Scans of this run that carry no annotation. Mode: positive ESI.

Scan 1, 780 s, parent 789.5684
184.0737 87%
185.0767 7%
397.2693 7%
415.2794 6%
772.5751 4%
786.6119 5%
787.5697 5%
789.5630 100%

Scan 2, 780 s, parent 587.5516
122.9865 2%
173.1330 4%
197.0741 3%
207.1299 3%
219.1377 2%
261.2038 2%
273.1558 2%
351.9545 2%
440.2406 2%
455.9948 4%
475.9600 3%
557.9570 3%
558.0185 22%
559.0193 3%
585.4058 2%
585.4548 3%
586.0434 4%
587.5493 100%

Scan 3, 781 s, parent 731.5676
109.1036 8%
119.0841 6%
133.1010 6%
149.1356 12%
167.0943 5%
184.0743 100%
203.1794 5%
209.0776 7%
215.1864 5%
216.1867 6%
221.1523 6%
243.2186 5%
247.1687 6%
261.1821 7%
337.1971 5%
340.2719 5%
357.2787 69%
358.2821 33%
359.2843 5%
631.4848 5%

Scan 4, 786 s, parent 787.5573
184.0728 100%
185.0750 11%
395.2537 8%
787.5470 62%

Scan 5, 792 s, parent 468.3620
160.0776 6%
165.0914 4%
186.0632 28%
187.0685 3%
197.0797 3%
227.1016 3%
283.1231 3%
305.2815 24%
468.3562 100%

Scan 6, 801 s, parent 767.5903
184.0768 8%
195.0010 5%
221.1542 6%
275.2024 4%
309.2593 16%
337.2555 8%
339.2683 8%
355.2615 24%
356.2700 10%
357.2770 100%
358.2814 26%
373.2709 31%
374.2746 11%
391.2860 14%

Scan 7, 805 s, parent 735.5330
125.0022 5%
151.0744 5%
152.0793 6%
155.1053 6%
165.0875 11%
166.0848 5%
180.1016 6%
184.0729 33%
299.2056 5%
342.2845 5%
355.2560 4%
418.2284 4%
592.4366 100%
593.3781 6%
593.4335 45%
594.4489 11%
610.3484 7%
610.4485 78%
611.4542 29%
612.4529 5%
717.3748 4%
717.5204 42%
718.5184 37%
719.5237 14%
735.5296 36%

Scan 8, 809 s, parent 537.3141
102.0932 5%
256.2174 5%
256.2625 100%
257.2649 6%
274.2682 9%
282.2852 7%
283.2259 5%
283.2634 48%
284.2952 62%
305.0993 5%
311.2935 78%
312.3295 5%
535.2827 5%
537.3099 81%

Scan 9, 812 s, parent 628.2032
167.0551 12%
209.0151 6%
223.0646 44%
224.0650 12%
225.0429 42%
227.0434 8%
267.0013 13%
281.0474 17%
282.0515 7%
285.0116 46%
286.0085 15%
297.0860 9%
299.0606 57%
300.0600 14%
301.0582 7%
303.0118 5%
341.0119 7%
343.0016 9%
355.0689 100%
356.0718 29%
357.0641 11%
358.0663 6%
359.0309 28%
360.0292 13%
371.0996 18%
372.0991 12%
373.0814 8%
429.0840 8%

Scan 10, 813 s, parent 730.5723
159.1192 4%
161.1327 4%
184.0732 100%
185.0753 6%
195.0994 5%
245.1516 4%
309.2615 11%
337.2576 15%
338.2554 8%
355.2612 24%
356.2672 4%
412.2800 7%
430.2947 21%

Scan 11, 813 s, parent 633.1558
167.0557 1%
223.0655 7%
224.0634 3%
225.0447 4%
225.0566 5%
226.0471 3%
227.0390 3%
268.9967 2%
281.0556 2%
285.0096 4%
286.0125 4%
287.0093 5%
288.0117 2%
299.0659 6%
300.0575 4%
301.0638 5%
302.0560 3%
355.0673 5%
356.0737 7%
357.0255 1%
357.0708 8%
358.0631 5%
359.0596 2%
360.0305 2%
361.0212 4%
362.0229 3%
373.1048 1%
633.1489 100%

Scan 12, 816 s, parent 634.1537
149.0461 2%
164.9232 2%
169.1034 2%
222.8722 2%
224.0653 3%
225.0604 4%
227.0470 5%
268.2633 3%
286.0014 3%
287.0047 4%
288.9955 3%
299.0634 5%
300.0558 3%
301.0620 6%
302.0537 5%
343.0187 4%
355.0673 2%
356.0701 4%
357.0704 6%
358.0693 8%
360.0283 2%
361.0211 3%
363.0200 3%
373.0838 2%
373.1778 2%
375.0770 2%
538.5098 2%
634.1514 100%

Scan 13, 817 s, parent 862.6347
252.2674 7%
264.2686 100%
265.2722 14%
282.2760 11%
490.4954 7%
502.4946 10%
503.5065 6%
520.5109 30%
521.5112 12%

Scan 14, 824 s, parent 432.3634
95.0764 4%
121.0652 5%
123.0753 4%
135.0820 4%
136.0864 4%
151.0759 42%
152.0811 15%
164.0824 36%
165.0911 7%
173.0962 8%
177.0929 8%
189.0975 9%
190.0944 4%
191.1068 100%
192.1087 9%
203.1037 5%
205.1224 5%
218.1337 5%
295.2906 6%

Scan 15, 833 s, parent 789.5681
184.0732 79%
397.2731 4%
415.2798 6%
789.5629 100%

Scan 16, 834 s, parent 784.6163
184.0728 100%
185.0761 6%
357.2780 38%
358.2838 11%

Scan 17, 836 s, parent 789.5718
184.0738 15%
185.0764 1%
357.2768 1%
358.2831 1%
359.2897 1%
397.2694 3%
398.2758 1%
415.2807 5%
416.2859 1%
789.5635 100%

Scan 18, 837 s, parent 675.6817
107.0862 4%
109.0984 4%
125.0954 4%
125.1363 4%
135.1178 5%
163.1464 6%
170.1539 7%
184.0737 100%
303.3049 17%
305.3075 4%
321.3129 25%
322.3155 11%
338.3404 60%
339.3463 19%

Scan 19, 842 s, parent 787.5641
184.0731 100%
185.0785 6%

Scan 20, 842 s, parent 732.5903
107.0888 4%
158.0816 6%
184.0727 100%
185.0736 7%
199.1470 5%
201.1580 6%
211.1483 8%
215.1738 4%
275.2038 5%
278.1738 8%
292.1909 7%
311.2630 5%
321.2621 11%
339.2663 26%
357.2829 5%
358.2778 6%
414.3011 65%
415.2960 18%
425.3268 4%
713.4847 5%
714.4896 7%

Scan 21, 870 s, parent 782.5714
126.0202 5%
146.9804 8%
184.0739 100%
201.1653 5%
229.1586 5%
339.2643 7%
357.2827 5%
464.2838 41%
465.2857 13%
597.4840 9%
721.4825 4%
780.5429 5%

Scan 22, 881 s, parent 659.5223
95.0849 5%
125.0189 5%
169.0251 5%
189.0944 4%
221.1432 5%
245.1675 4%
377.2673 100%
378.2707 22%
379.2727 10%
439.2142 6%
495.2338 6%
495.2674 10%
551.3226 7%
607.3942 5%
659.5247 74%

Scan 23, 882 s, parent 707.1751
184.0706 18%
205.1237 4%
223.0648 9%
225.0491 7%
281.0498 4%
283.0453 3%
285.0137 7%
287.0069 3%
300.0598 8%
301.0610 8%
341.0217 3%
355.0614 4%
356.0708 5%
357.0685 12%
358.0724 3%
359.0188 4%
359.0674 3%
361.0363 6%
367.1977 4%
373.0852 6%
375.0971 3%
495.2603 6%
551.3273 10%
607.3767 3%
648.4179 8%
649.4269 3%
705.5449 3%
707.1684 100%

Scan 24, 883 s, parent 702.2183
149.0456 5%
167.0548 8%
184.0721 11%
223.0644 37%
224.0659 11%
225.0427 18%
239.0952 6%
266.9977 7%
281.0508 13%
282.0544 5%
285.0102 36%
286.0123 8%
297.0857 8%
299.0609 51%
300.0630 16%
301.0598 9%
303.0202 5%
341.0194 14%
355.0709 100%
356.0697 27%
357.0685 14%
359.0298 53%
360.0282 13%
361.0240 7%
371.0990 18%
372.1048 10%
429.0859 17%
430.0884 9%

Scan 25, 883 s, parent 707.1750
167.0517 2%
184.0717 2%
223.0658 7%
224.0657 2%
225.0581 4%
283.0502 2%
285.0089 4%
286.0119 2%
287.0071 3%
299.0641 6%
300.0629 4%
301.0600 4%
302.0645 2%
343.0100 3%
355.0708 7%
356.0699 6%
357.0682 10%
358.0649 4%
359.0310 4%
360.0291 3%
361.0273 6%
371.1028 2%
373.1042 2%
430.0882 2%
431.0850 3%
648.4281 2%
649.4235 2%
707.1688 100%

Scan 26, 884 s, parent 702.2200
149.0468 9%
167.0564 10%
184.0710 4%
223.0637 48%
224.0632 8%
225.0439 31%
239.0983 5%
266.9988 6%
281.0509 11%
285.0093 37%
286.0087 7%
297.0822 6%
299.0609 51%
300.0630 15%
301.0594 7%
341.0169 15%
355.0698 100%
356.0704 32%
357.0683 18%
358.0687 4%
359.0274 51%
360.0281 17%
361.0271 8%
371.1016 19%
372.1013 6%
429.0898 21%
430.0899 7%
431.0841 5%

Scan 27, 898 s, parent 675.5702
135.1157 14%
147.1163 11%
149.1348 13%
177.1297 9%
184.0718 40%
189.1634 8%
195.1371 10%
201.1649 7%
215.1829 17%
219.1364 8%
221.1547 23%
235.1703 10%
243.2068 7%
245.1513 9%
247.1707 28%
247.2409 8%
265.2495 11%
299.2527 18%
309.2595 17%
310.2602 7%
310.3098 14%
311.2740 9%
337.2486 17%
339.2646 16%
355.2602 30%
356.2689 14%
357.2786 100%
358.2830 31%

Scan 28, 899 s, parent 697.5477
149.0018 14%
184.0769 14%
195.0023 15%
233.0763 10%
311.2886 10%
321.2371 32%
322.2098 10%
322.2601 13%
323.2566 100%
324.2582 32%
397.2735 75%
398.2707 26%
414.2888 10%
446.2687 12%
514.4790 10%
597.4790 10%
695.3336 10%
695.5216 100%

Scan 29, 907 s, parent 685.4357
164.9023 3%
195.0035 4%
197.0813 3%
227.0827 3%
251.1202 4%
299.2571 4%
355.2665 3%
359.0308 3%
365.2031 3%
377.2265 3%
403.2846 17%
413.1137 3%
669.5286 5%
683.3891 4%
685.4326 100%

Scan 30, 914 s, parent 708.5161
113.0000 4%
169.0299 6%
184.0761 5%
261.2239 6%
263.2366 6%
303.2346 4%
439.2042 18%
440.2036 7%
495.2659 88%
496.2687 26%
497.2741 7%
551.3278 80%
552.3340 35%
553.3282 7%
597.4827 27%
598.4951 10%
607.3883 100%
608.3957 40%
609.3973 9%
647.4153 4%
663.4566 63%
664.4587 32%

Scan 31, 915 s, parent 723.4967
495.2649 17%
496.2742 4%
551.3293 20%
552.3335 7%
607.3900 13%
608.3929 7%
663.4567 7%
685.4358 100%
686.4376 22%

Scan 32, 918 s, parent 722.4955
439.2011 10%
495.2651 56%
496.2686 13%
551.3272 54%
552.3329 19%
607.3899 39%
608.3916 19%
663.4526 19%
664.4550 9%
685.4347 100%

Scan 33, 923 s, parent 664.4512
383.1406 10%
439.2028 38%
440.2053 11%
495.2649 100%
496.2691 36%
497.2714 6%
551.3278 55%
552.3309 21%
607.3890 24%
608.3941 10%

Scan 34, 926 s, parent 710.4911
261.2231 6%
337.2672 5%
439.2026 26%
440.2095 9%
495.2661 100%
496.2703 40%
497.2753 7%
551.3264 93%
552.3305 44%
553.3333 8%
597.4872 27%
598.4879 14%
599.4842 5%
607.3917 87%
608.3932 35%
609.3969 8%
647.4321 4%
663.4550 41%
664.4573 24%
665.4597 5%

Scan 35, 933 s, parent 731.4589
95.0845 6%
121.0977 4%
134.9806 68%
184.0741 13%
229.2178 4%
245.2240 5%
263.2321 6%
389.2466 4%
451.1730 5%
454.2560 8%
471.2521 5%
475.3575 4%
476.2787 11%
551.3392 4%
597.4877 45%
598.4946 21%
619.4654 100%
620.4756 39%
621.4689 6%
686.4398 17%
687.3367 6%
687.4427 53%
688.4376 20%
728.4380 5%
729.4536 5%
731.4647 55%

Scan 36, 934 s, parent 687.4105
685.4341 100%

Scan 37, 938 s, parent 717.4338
158.0800 6%
159.1164 9%
322.2613 9%
402.2902 29%
403.3037 5%
414.2680 5%
414.3109 8%
415.2976 7%
416.3128 16%
417.3108 6%
423.2151 6%
425.1903 5%
481.2479 7%
495.2632 5%
497.2818 22%
498.2792 5%
630.3574 6%
669.3173 7%
669.4049 69%
670.3380 7%
670.4086 50%
671.4127 21%
687.4239 8%
688.4149 9%
702.4086 100%
703.4008 45%
704.4288 6%
717.4402 26%

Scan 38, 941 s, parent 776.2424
149.0441 10%
167.0545 16%
223.0627 42%
224.0624 7%
225.0423 19%
281.0475 12%
285.0102 37%
299.0626 43%
300.0661 15%
301.0623 9%
341.0196 16%
355.0682 100%
356.0712 31%
357.0703 12%
359.0274 55%
360.0312 19%
361.0212 7%
371.1039 23%
372.1031 10%
373.0975 10%
374.0743 6%
415.0250 7%
429.0906 15%
430.0851 8%
445.1224 7%
446.1212 7%
497.2792 6%
702.4174 8%

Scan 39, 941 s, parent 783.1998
124.0904 4%
184.0723 30%
223.0679 4%
225.0605 4%
227.0350 4%
285.0074 4%
299.0704 5%
355.0829 6%
356.0696 5%
357.0583 8%
358.0699 5%
359.0721 6%
362.0178 4%
702.4054 6%
781.1911 100%

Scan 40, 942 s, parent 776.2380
149.0452 5%
167.0551 11%
223.0640 31%
225.0448 13%
281.0501 12%
285.0090 27%
286.0135 6%
297.0847 8%
299.0612 50%
300.0651 15%
301.0574 5%
341.0200 11%
355.0697 100%
356.0695 30%
357.0687 20%
359.0275 43%
360.0273 13%
361.0250 10%
371.0998 21%
372.1017 10%
373.0881 7%
415.0281 4%
429.0864 19%
430.0848 7%
431.0801 4%
445.1230 5%

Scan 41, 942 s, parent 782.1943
146.9810 4%
184.0787 6%
223.0659 4%
224.0710 4%
225.0562 5%
227.0377 5%
228.0414 3%
268.9953 3%
282.0556 3%
285.0126 6%
287.0042 5%
299.0627 5%
300.0634 6%
301.0594 10%
302.0609 4%
355.0700 7%
356.0685 10%
357.0679 18%
358.0670 10%
359.0258 5%
359.0687 3%
360.0328 3%
361.0263 6%
362.0249 4%
372.1059 4%
373.0953 4%
431.0927 3%
782.1869 100%

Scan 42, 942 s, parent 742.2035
147.0656 13%
149.0476 33%
167.0550 50%
221.0846 13%
225.0455 25%
239.0939 44%
240.0948 11%
281.0531 28%
285.0109 25%
299.0607 100%
300.0660 31%
301.0587 16%
341.0139 18%
344.9760 25%
355.0712 13%
359.0274 76%
360.0310 17%
361.0314 25%
415.0347 18%
416.0404 9%
417.0371 10%
535.2933 13%
583.3182 15%
591.3627 26%
640.3826 9%
647.4234 18%
648.4172 12%
696.4476 10%

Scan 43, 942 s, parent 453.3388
187.0373 100%
188.0367 11%
451.2694 4%
453.3365 10%

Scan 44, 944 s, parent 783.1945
184.0735 15%
358.0695 5%
781.1865 100%
783.1859 67%

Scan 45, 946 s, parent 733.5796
95.0897 11%
109.1033 10%
121.1020 9%
134.9555 7%
134.9814 94%
135.1164 8%
147.1151 8%
149.1314 8%
161.1309 10%
163.1491 19%
175.1471 8%
195.1381 21%
209.1587 13%
221.1506 11%
341.2884 9%
357.2768 89%
358.2804 17%
359.2912 33%
360.3020 8%
451.2173 16%
454.2888 10%
597.4888 40%
598.4965 13%
619.4024 8%
619.4674 100%
620.4731 34%
621.4743 17%
731.4611 48%

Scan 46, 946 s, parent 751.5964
149.1317 5%
156.9624 5%
175.1455 5%
195.1398 8%
209.1526 5%
215.1774 9%
221.1514 5%
261.1850 4%
321.2607 4%
323.1948 5%
357.2781 100%
358.2823 21%
359.2932 16%
360.3012 6%
473.1940 5%
475.2154 4%

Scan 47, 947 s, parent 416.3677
123.0803 5%
150.0674 22%
151.0759 100%
152.0820 17%
191.1075 20%
192.1093 4%
416.3645 13%

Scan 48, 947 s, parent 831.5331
437.2718 5%
773.5760 5%
795.4117 5%
795.5469 100%
796.5423 42%
797.5554 11%
829.6222 6%
831.5220 13%

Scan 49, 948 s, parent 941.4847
117.0892 12%
323.1490 5%
397.2825 5%
415.3002 8%
773.5657 100%
774.5752 59%
775.5613 10%
776.5648 5%
895.4701 6%

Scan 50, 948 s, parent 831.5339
82.0779 5%
137.0584 6%
175.1332 5%
233.1682 4%
326.8756 4%
437.2671 10%
438.2672 6%
454.2452 5%
685.4388 7%
773.5751 11%
795.4467 6%
795.5510 100%
796.5527 65%
797.5460 15%
829.5830 6%
831.5289 21%

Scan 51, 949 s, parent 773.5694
117.0749 4%
117.0933 4%
123.0406 4%
223.0665 4%
265.8722 3%
295.1611 4%
299.0682 9%
355.0689 18%
358.2856 9%
359.0333 7%
397.2756 4%
415.2029 4%
415.2830 25%
773.5685 100%

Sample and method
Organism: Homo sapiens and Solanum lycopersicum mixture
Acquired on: maXis
Preparation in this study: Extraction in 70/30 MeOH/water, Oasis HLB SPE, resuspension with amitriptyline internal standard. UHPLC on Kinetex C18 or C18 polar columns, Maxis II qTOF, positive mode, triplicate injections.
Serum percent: 50
Material: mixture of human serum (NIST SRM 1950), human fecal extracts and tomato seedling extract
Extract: 70/30 methanol/water, SPE Oasis HLB
Title: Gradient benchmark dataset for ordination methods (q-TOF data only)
